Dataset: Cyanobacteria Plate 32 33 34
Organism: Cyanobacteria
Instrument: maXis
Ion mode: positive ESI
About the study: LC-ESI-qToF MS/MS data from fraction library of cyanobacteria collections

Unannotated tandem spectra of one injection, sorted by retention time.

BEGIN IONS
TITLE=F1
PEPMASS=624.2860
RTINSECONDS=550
182.9716 32
190.9743 27
245.9432 46
287.9512 33
288.9312 33
311.9469 33
329.9564 42
331.9583 53
333.9535 44
351.9527 42
353.9534 36
391.9726 31
393.9709 49
394.9672 36
395.9621 29
413.9751 42
415.9633 28
455.9880 48
476.0002 72
477.9871 141
496.0029 30
540.0027 185
545.2463 51
558.0186 124
622.0280 999
622.1655 41
END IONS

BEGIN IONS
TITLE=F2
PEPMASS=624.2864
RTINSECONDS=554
247.9303 37
267.9471 61
287.9421 35
288.9249 36
309.9554 40
311.9463 65
331.9558 59
351.9493 53
352.9344 30
371.9709 29
391.9769 38
393.9747 58
394.9745 44
413.9756 60
455.9933 42
475.9908 34
477.9864 78
540.0085 77
545.2537 64
546.2570 40
558.0157 40
559.0236 29
573.2544 35
602.0261 35
605.2701 57
622.0289 999
622.1273 42
624.2859 134
END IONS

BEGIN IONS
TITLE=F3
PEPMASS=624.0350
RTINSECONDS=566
227.9364 21
243.9374 35
245.9408 20
269.9417 21
289.9389 36
291.9395 26
329.9443 21
331.9525 41
351.9576 23
354.9460 25
373.9664 36
393.9713 90
413.9796 79
415.9775 33
455.9820 49
457.9888 26
458.9895 24
475.9898 68
477.9870 102
540.0099 114
558.0183 68
620.4617 21
621.8843 35
622.0288 999
END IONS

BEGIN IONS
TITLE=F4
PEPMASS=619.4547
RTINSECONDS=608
245.9444 108
254.1033 113
268.9186 108
269.9290 142
289.9429 113
331.9567 169
333.9413 179
351.9603 122
352.9456 111
353.9578 116
391.9675 120
393.9689 434
413.9769 268
455.9858 214
475.9899 413
477.9922 243
531.3565 192
540.0053 999
558.0171 211
616.4742 143
619.4464 157
END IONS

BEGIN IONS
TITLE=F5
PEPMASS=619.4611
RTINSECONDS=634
165.1131 199
289.9350 223
290.9210 246
331.9572 346
354.9272 190
475.9919 603
477.9902 237
540.0090 999
END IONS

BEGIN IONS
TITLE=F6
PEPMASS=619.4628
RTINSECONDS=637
269.9376 393
274.9331 188
311.9494 277
329.9571 243
331.9532 266
393.9730 266
413.9747 199
415.9716 240
475.9863 309
477.9836 364
540.0057 999
558.0158 286
619.4665 430
END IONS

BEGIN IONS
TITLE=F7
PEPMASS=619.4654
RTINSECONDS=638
245.9345 461
310.0149 338
313.2089 409
329.9538 309
331.9543 595
333.9496 376
352.9451 428
373.9532 457
393.9643 400
395.9625 457
415.9732 695
455.9882 509
475.9881 999
477.9881 752
540.0052 719
541.0016 447
558.0211 918
559.0203 304
617.4440 476
END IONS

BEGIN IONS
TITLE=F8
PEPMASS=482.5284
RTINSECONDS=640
172.0980 251
184.8887 53
228.2317 66
254.1012 238
254.2859 149
255.2875 61
256.2647 105
258.2842 48
282.3107 61
441.3108 41
464.5117 63
465.5200 68
480.5148 402
482.5290 999
END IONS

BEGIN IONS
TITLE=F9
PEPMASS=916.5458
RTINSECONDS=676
172.0986 361
173.0986 94
194.0793 54
251.1329 54
254.1002 999
255.1025 270
256.1070 107
257.0977 71
611.3540 56
685.4355 403
686.4385 197
687.4407 65
912.5533 82
916.5439 56
END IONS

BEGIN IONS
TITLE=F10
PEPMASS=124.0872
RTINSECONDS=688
107.0630 53
124.0878 999
END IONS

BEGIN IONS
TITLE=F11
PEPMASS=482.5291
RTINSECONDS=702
172.0964 101
194.0803 57
226.2541 54
254.0988 290
254.2841 96
255.2946 62
258.2788 69
282.3188 92
464.5118 91
480.5471 324
482.5291 999
END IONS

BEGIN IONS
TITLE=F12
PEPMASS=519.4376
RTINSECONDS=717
270.3155 623
517.4484 223
519.4374 999
END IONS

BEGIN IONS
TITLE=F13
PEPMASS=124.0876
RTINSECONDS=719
107.0596 63
124.0885 999
END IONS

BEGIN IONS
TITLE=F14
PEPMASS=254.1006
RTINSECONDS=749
172.0980 999
173.1012 98
186.1126 101
194.0801 106
254.1000 247
END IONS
